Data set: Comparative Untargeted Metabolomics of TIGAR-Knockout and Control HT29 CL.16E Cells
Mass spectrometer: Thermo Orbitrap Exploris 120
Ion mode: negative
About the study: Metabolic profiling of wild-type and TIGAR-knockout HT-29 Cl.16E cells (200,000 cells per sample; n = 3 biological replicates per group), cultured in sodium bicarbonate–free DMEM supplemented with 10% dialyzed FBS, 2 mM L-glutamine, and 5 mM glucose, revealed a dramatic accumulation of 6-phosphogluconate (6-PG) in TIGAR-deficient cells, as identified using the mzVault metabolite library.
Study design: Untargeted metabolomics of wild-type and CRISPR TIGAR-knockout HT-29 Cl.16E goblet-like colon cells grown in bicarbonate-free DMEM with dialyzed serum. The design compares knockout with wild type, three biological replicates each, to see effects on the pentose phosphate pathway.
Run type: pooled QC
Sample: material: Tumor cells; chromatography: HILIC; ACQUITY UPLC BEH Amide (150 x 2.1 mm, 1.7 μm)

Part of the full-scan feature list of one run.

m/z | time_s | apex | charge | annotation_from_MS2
667.1253 | 331 | 7.9e5 | 1 |
588.0749 | 332 | 5.6e6 | 1 | C16H24N5O15P2-
505.9786 | 333 | 2.0e6 | 1 |
553.0913 | 333 | 1.3e6 | 1 |
581.1339 | 334 | 2.1e6 | 1 |
393.1079 | 334 | 1.1e6 | 1 |
797.1132 | 334 | 7.6e5 | 1 |
577.0111 | 335 | 1.9e6 | 1 | C15H19N2O18P2-
390.8997 | 335 | 9.6e5 | - |
760.0782 | 336 | 9.1e7 | 1 |
540.0535 | 336 | 4.3e7 | 1 |
662.1016 | 336 | 3.2e7 | 1 |
858.0548 | 336 | 2.6e7 | 1 |
638.0305 | 336 | 4.5e6 | 1 |
956.0316 | 336 | 2.8e6 | 1 |
880.0364 | 336 | 1.6e6 | 1 |
782.0598 | 336 | 1.4e6 | 1 |
978.0135 | 336 | 1.3e6 | 1 |
414.8453 | 337 | 5.8e6 | 1 |
512.8225 | 337 | 2.9e6 | 1 |
609.1289 | 337 | 1.3e6 | - |
435.0590 | 339 | 1.4e6 | 1 |
550.0259 | 339 | 2.9e6 | 1 |
790.1388 | 339 | 1.3e6 | 1 |
648.0025 | 339 | 9.5e5 | 1 |
888.1144 | 339 | 7.9e5 | 1 |
452.0488 | 339 | 4.4e6 | 1 |
692.1616 | 339 | 4.2e6 | 1 |
905.1047 | 339 | 2.3e6 | 1 |
594.1851 | 340 | 2.4e6 | 1 |
949.2640 | 340 | 1.5e6 | 1 |
428.1086 | 340 | 7.9e6 | 1 |
611.1747 | 340 | 7.8e6 | 1 |
709.1516 | 340 | 6.8e6 | 1 |
868.2770 | 340 | 4.0e6 | 1 |
807.1285 | 340 | 3.5e6 | 1 |
966.2539 | 340 | 2.7e6 | 1 |
832.3005 | 340 | 1.5e6 | 1 |
513.1982 | 340 | 1.4e6 | 1 |
770.3000 | 340 | 1.4e6 | 1 |
